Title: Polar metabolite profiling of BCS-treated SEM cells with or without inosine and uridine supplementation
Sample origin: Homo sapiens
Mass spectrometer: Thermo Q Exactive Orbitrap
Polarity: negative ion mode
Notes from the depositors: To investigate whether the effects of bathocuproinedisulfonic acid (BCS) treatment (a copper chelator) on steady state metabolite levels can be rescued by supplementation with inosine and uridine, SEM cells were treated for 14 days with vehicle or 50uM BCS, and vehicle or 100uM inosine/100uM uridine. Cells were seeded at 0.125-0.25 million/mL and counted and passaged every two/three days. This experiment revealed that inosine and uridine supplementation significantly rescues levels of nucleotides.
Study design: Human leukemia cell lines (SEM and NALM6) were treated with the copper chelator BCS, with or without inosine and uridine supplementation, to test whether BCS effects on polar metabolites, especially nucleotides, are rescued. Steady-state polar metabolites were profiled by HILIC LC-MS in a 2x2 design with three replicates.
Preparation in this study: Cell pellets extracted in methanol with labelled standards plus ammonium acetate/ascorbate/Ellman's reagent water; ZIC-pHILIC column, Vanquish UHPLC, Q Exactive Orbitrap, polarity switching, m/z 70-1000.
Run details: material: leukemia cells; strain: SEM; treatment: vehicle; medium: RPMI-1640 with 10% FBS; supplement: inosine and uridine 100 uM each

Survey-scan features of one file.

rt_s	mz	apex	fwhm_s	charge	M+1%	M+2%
555	249.025	1.6e5	27	-	-	-
555	566.114	1.4e5	27	-	-	-
555	493.064	1.2e5	16	-	-	-
555	317.049	1.2e5	13	-	-	-
555	235.027	1.2e5	21	-	-	-
555	605.003	1.1e5	12	-	-	-
556	193.025	1.4e6	22	-	-	-
556	443.014	1.0e6	18	1	20	-
556	429.058	9.9e5	22	-	-	-
556	149.035	8.8e5	22	-	-	-
556	393.037	5.9e5	23	-	-	-
556	129.025	4.5e5	17	-	-	-
556	635.042	3.0e5	13	-	-	-
556	487.020	2.4e5	15	-	-	-
556	251.018	2.1e5	20	-	-	-
556	147.022	2.0e5	10	-	-	-
556	275.013	1.9e5	20	-	-	-
556	86.025	1.9e5	29	-	-	-
556	428.951	1.8e5	24	-	-	-
556	109.042	1.6e5	41	-	-	-
556	253.050	1.3e5	13	-	-	-
556	355.052	1.2e5	17	-	-	-
556	156.014	1.1e5	6	-	-	-
557	617.032	5.0e5	17	1	37	-
557	586.992	3.0e5	28	-	-	-
557	755.079	2.1e5	16	-	-	-
557	227.962	1.8e5	28	-	-	-
557	343.077	1.4e5	21	-	-	-
557	383.066	1.4e5	22	-	-	-
557	144.032	9.8e4	29	-	-	-
558	441.050	8.7e5	21	1	16	-
558	291.083	4.7e5	14	-	-	-
558	361.039	3.8e5	24	-	-	-
558	129.031	2.4e5	16	-	-	-
558	619.083	2.2e5	14	-	-	-
558	584.124	1.9e5	20	-	-	-
558	374.086	1.6e5	14	-	-	-
558	382.052	1.0e5	22	-	-	-
558	87.020	7.5e4	17	-	-	-
559	405.029	5.5e5	22	-	-	-
559	73.029	5.5e5	21	-	-	-
559	343.029	4.9e5	21	-	-	-
559	599.020	3.8e5	17	1	31	-
559	601.071	2.7e5	20	-	-	-
559	505.031	2.6e5	24	-	-	-
559	426.006	2.0e5	18	-	-	-
559	263.017	1.4e5	10	-	-	-
559	71.012	1.2e5	9	-	-	-
559	301.018	1.2e5	15	-	-	-
559	229.987	1.2e5	46	-	-	-
559	276.987	9.6e4	51	-	-	-
559	250.987	9.6e4	16	-	-	-
560	423.039	1.1e6	21	-	-	-
560	152.982	9.2e5	31	-	-	-
560	520.990	4.1e5	21	1	27	-
560	502.980	3.5e5	20	1	49	-
560	146.019	3.5e5	30	-	-	-
560	208.047	3.1e5	21	-	-	-
560	461.024	2.9e5	20	-	-	-
560	216.020	2.2e5	24	-	-	-
560	205.000	2.2e5	58	-	-	-
560	539.001	2.0e5	15	-	-	-
560	423.059	1.9e5	20	-	-	-
560	299.039	1.8e5	18	-	-	-
560	583.060	1.6e5	20	-	-	-
560	186.954	1.2e5	14	-	-	-
560	439.013	1.1e5	17	-	-	-
560	425.094	8.0e4	13	-	-	-
562	278.947	5.2e5	17	-	-	-
562	191.013	4.0e5	13	-	-	-
562	213.002	3.2e5	20	-	-	-
562	193.036	2.6e5	47	-	-	-
562	637.049	1.9e5	22	-	-	-
562	183.972	1.9e5	28	-	-	-
562	172.026	1.9e5	42	-	-	-
562	430.061	1.8e5	21	-	-	-
562	199.171	1.6e5	15	-	-	-
562	397.043	1.4e5	31	-	-	-
562	184.980	1.1e5	45	-	-	-
562	209.111	1.1e5	5	-	-	-
562	587.995	8.3e4	17	-	-	-
562	335.062	8.3e4	10	-	-	-
562	189.041	8.0e4	26	-	-	-
563	131.000	1.1e6	22	-	-	-
563	279.939	6.1e5	19	-	-	-
563	129.059	1.9e5	16	-	-	-
563	405.068	1.1e5	14	-	-	-
563	93.035	8.3e4	56	-	-	-
564	191.090	2.6e5	22	-	-	-
564	147.078	2.4e5	12	-	-	-
564	441.069	2.2e5	45	-	-	-
564	455.085	1.8e5	10	-	-	-
564	227.202	1.5e5	32	-	-	-
564	84.017	1.5e5	20	-	-	-
564	312.172	1.3e5	56	-	-	-
564	77.013	7.4e4	12	-	-	-
565	440.998	6.6e5	14	1	17	-
565	112.014	5.3e5	12	-	-	-
565	209.021	4.1e5	24	-	-	-
565	191.092	2.2e5	29	-	-	-
